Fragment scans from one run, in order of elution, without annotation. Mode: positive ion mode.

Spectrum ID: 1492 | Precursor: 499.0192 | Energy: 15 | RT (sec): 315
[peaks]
171.0973:14
179.0260:15
189.0434:100
206.0165:13
243.1089:41
279.3300:36
288.3517:19
303.0923:15
305.7838:16
317.1223:24
361.7009:34
388.1631:24
430.2468:24
441.1952:24
442.1962:19
455.6902:16
480.1111:24
481.1749:38

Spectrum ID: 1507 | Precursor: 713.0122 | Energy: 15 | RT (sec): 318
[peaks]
177.0314:77
179.0275:100
181.0247:31
232.0238:8
247.8539:5
283.0277:9
285.0230:38
286.0212:8
287.0220:45
329.0253:5
336.0298:9
338.0237:66
339.0240:6
340.0218:70
342.0193:37
535.7850:5
611.9932:5
633.5276:9

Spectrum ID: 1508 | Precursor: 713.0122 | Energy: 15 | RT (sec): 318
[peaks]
177.0303:63
179.0285:100
181.0243:53
189.0419:8
232.0280:7
283.0261:13
285.0250:29
287.0193:17
287.0255:12
288.7614:7
289.0197:8
336.0298:9
338.0227:38
338.0294:12
339.0247:6
340.0223:86
342.0180:26
446.0238:8

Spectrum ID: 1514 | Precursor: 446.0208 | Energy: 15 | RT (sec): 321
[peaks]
105.0636:13
131.0760:20
137.0896:24
164.0934:11
173.9917:12
182.2345:16
186.8786:13
194.0997:11
222.1347:40
223.1359:11
247.1624:14
249.1438:12
377.0059:12
387.1606:17
387.1683:58
388.1505:100
388.1680:25
403.1960:12

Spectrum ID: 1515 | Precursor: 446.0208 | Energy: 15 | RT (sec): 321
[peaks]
137.0633:15
137.0874:12
192.0129:14
192.0875:11
219.2773:14
222.1338:83
223.1380:16
293.8068:11
313.7671:16
377.4068:19
386.1591:11
387.1661:100
388.1457:89
388.1561:39
388.1683:40
389.1420:12
389.1501:31
389.1619:21

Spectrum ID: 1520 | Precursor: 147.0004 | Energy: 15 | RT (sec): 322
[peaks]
73.0352:71
84.0334:100
118.0677:94
121.8330:61
121.8909:87
128.9543:62

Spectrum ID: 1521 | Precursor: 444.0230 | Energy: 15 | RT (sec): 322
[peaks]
78.9784:19
121.0925:16
137.0861:28
154.0407:19
165.0798:40
194.1038:16
222.1344:28
240.1123:15
249.1454:31
264.2480:29
324.3393:18
361.0512:19
385.1500:17
387.1630:70
387.1729:25
388.0584:19
388.1504:100
409.8364:22

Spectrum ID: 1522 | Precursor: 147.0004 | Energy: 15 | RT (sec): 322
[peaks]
64.6069:100
116.2276:71
145.1533:32

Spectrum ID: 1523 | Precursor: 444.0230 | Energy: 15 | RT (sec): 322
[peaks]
69.0640:11
81.0648:25
130.9928:11
134.0899:11
164.0952:22
165.0768:21
176.0932:11
222.1315:44
260.7654:12
265.1357:12
267.1483:22
267.1539:11
268.1315:13
385.1484:26
386.1367:10
387.1626:45
388.1497:100
389.1555:11

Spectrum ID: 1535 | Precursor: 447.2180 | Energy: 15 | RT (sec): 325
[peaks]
104.9733:16
111.8576:18
121.0579:14
177.8706:44
194.1041:32
222.1349:58
232.0473:23
237.9161:30
243.7373:18
356.8739:14
368.9149:20
388.1478:100
388.1692:18
389.1527:28
420.9454:24
433.0869:25
439.4298:15
447.2158:24

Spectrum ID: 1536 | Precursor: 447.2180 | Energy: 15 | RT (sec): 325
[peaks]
112.1048:27
119.0769:17
123.0349:20
138.9467:17
148.8498:19
201.0435:33
219.9499:23
222.1340:60
289.0549:16
301.8400:22
375.1715:17
387.1632:48
388.1473:81
388.1601:100
389.1516:59
389.1641:19
389.1758:16
447.2210:74

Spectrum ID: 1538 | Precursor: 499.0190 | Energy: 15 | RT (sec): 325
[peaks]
51.0346:45
115.0158:54
170.0301:57
212.0897:45
276.0705:46
293.8270:38
308.8209:39
326.9084:46
349.7509:100
351.7290:39
355.6972:54
357.3811:52
405.6722:36
445.9738:46
448.0634:41
454.1777:52
482.2926:41
482.3307:66

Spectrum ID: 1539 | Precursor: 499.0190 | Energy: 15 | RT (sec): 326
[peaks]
215.8881:100
242.9553:33
264.2333:14
286.0104:18
288.8358:24
304.7709:28
328.9371:26
352.3227:18
355.0443:16
361.2123:30
367.3110:22
389.4600:15
398.0565:28
403.3416:34
405.7372:34
444.1671:27
456.7150:18
472.6859:20

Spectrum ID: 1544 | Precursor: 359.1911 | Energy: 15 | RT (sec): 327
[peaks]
83.0809:35
125.0987:36
171.1012:55
174.0141:31
204.0277:35
227.8105:69
234.0650:39
236.1125:100
236.7965:30
253.0833:43
300.1198:26
302.3452:30
302.7167:43
303.1838:29
313.0609:40
330.1597:43
351.2489:33
353.9726:27

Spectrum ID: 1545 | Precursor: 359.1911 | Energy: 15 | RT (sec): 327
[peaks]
86.9790:25
95.0792:38
125.0989:100
128.0597:23
133.0564:44
136.9312:50
141.0798:62
151.0666:38
219.8333:25
220.9155:35
236.1122:80
239.1215:35
248.2479:29
254.1167:42
300.1168:28
300.1267:29
316.1245:33
321.1571:28

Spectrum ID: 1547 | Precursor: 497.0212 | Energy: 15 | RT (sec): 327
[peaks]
121.8306:32
189.0465:58
200.8713:34
207.8716:83
212.9567:42
219.8554:62
219.9441:51
242.0634:36
293.8532:100
305.3705:35
325.7664:45
363.4154:47
366.8898:46
431.3200:50
462.9177:52
477.8105:58
489.7619:41
495.3144:34

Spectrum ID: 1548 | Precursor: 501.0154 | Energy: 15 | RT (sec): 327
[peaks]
95.0690:51
121.0234:41
136.0682:45
236.1558:45
255.7512:69
264.0129:48
305.9029:40
329.1497:68
334.8450:59
348.0125:35
352.4173:39
375.3866:100
440.7331:55
444.1744:68
449.7289:50
455.3238:99
481.5211:65
489.0089:52

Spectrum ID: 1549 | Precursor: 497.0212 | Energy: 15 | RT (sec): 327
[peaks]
108.0516:17
138.0796:18
182.9123:77
189.0463:28
232.2750:14
252.0037:27
267.0125:13
270.7145:100
299.0647:23
306.1076:12
367.1812:12
419.1342:20
422.1034:25
441.1911:30
473.5545:12

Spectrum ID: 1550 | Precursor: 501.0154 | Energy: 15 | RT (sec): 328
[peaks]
96.0353:17
164.0594:23
179.1047:15
207.0488:22
245.2240:10
306.1511:23
317.1745:8
338.3664:9
340.0222:38
388.1467:8
399.0091:17
402.1787:17
444.1807:100
445.1663:11
448.1514:29
470.2871:24
476.4333:23
477.4856:14

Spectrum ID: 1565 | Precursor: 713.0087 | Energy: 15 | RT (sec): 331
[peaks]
141.0591:9
177.0303:88
179.0283:100
181.0236:44
181.0277:29
230.0300:12
232.0252:17
283.0271:14
285.0260:40
287.0221:46
336.0290:21
338.0252:76
339.0197:14
340.0209:77
341.0206:12
342.0131:14
342.0213:31
504.2501:11

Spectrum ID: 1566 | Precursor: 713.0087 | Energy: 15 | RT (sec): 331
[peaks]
177.0303:85
179.0275:100
181.0246:24
181.9872:6
232.0255:9
249.0503:6
283.0288:15
285.0222:25
285.0305:29
287.0210:31
313.3007:7
336.0294:14
338.0242:84
339.0243:12
340.0215:92
342.0140:17
342.0217:16
366.6942:6

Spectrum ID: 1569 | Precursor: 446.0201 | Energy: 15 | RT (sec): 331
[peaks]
56.0456:8
119.0802:10
139.1025:6
180.0022:6
196.0210:7
222.1317:17
268.1573:6
269.0798:8
282.2455:6
332.0617:9
339.9187:6
351.1797:6
355.4353:6
380.7735:6
387.1648:58
388.1501:100
389.1484:18
396.8682:7

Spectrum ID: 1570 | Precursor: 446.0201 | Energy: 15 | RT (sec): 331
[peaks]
95.0795:12
97.0955:9
117.1315:16
136.1004:19
145.0217:9
150.0853:8
154.1115:9
165.0764:15
194.1026:9
222.1323:51
267.1550:9
317.9827:11
357.9270:17
387.1678:65
388.1501:100
388.1691:28
389.1527:29
411.1907:11

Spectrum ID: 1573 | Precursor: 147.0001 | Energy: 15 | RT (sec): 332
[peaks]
50.9569:65
88.1067:100
96.9011:26
105.1349:53

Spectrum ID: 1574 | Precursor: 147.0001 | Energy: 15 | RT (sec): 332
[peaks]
68.6267:72
78.9539:100
85.7551:56
98.0831:37
103.5933:77
106.2805:70
136.1575:53

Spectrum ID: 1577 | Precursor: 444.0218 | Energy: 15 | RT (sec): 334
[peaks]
75.9259:8
97.0953:12
122.0880:11
132.1675:8
137.0854:9
145.9109:25
165.0796:12
194.1016:7
222.1321:32
223.1375:9
256.7903:12
275.1292:10
289.9716:11
387.1672:51
388.1493:100
389.1522:13
394.9799:9
415.9070:8

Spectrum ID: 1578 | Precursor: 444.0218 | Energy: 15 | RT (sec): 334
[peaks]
137.0597:9
137.1010:8
179.0258:9
222.1327:45
224.0785:10
249.1434:12
258.0562:8
267.1544:16
292.2668:12
385.1517:7
386.1290:10
387.1655:100
388.1492:69
388.1734:12
389.1444:24
389.1555:10
389.2101:9
406.3354:14

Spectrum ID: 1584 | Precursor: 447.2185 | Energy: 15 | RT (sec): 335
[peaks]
109.0951:10
112.0686:9
165.0792:15
166.1114:10
222.1317:22
233.1214:12
387.1634:21
388.1510:100
388.1649:31
388.1778:13
389.1456:31
389.1545:35
390.1283:18
390.1520:16
391.1529:9
391.7759:9
398.7654:10
447.2165:23

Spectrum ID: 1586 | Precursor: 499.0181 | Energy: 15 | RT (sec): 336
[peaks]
113.0473:45
147.0036:60
152.0991:100
224.0788:41
289.9806:40
296.0320:33
305.6777:55
334.2791:36
345.3412:39
360.8722:39
379.9740:33
381.2061:38
387.1138:79
390.1075:33
396.2999:64
433.9532:58
457.5579:33
458.9989:67

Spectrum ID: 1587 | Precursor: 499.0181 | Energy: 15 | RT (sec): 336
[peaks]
103.1327:51
145.1533:33
189.0455:62
220.2207:61
224.0759:52
235.1367:43
262.9828:33
264.1167:24
268.8446:23
282.1654:33
282.7519:69
291.7235:100
344.3202:35
346.0252:23
365.9321:25
443.1901:87
444.1846:38
451.9120:45

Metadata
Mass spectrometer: Waters SYNAPT G2-S
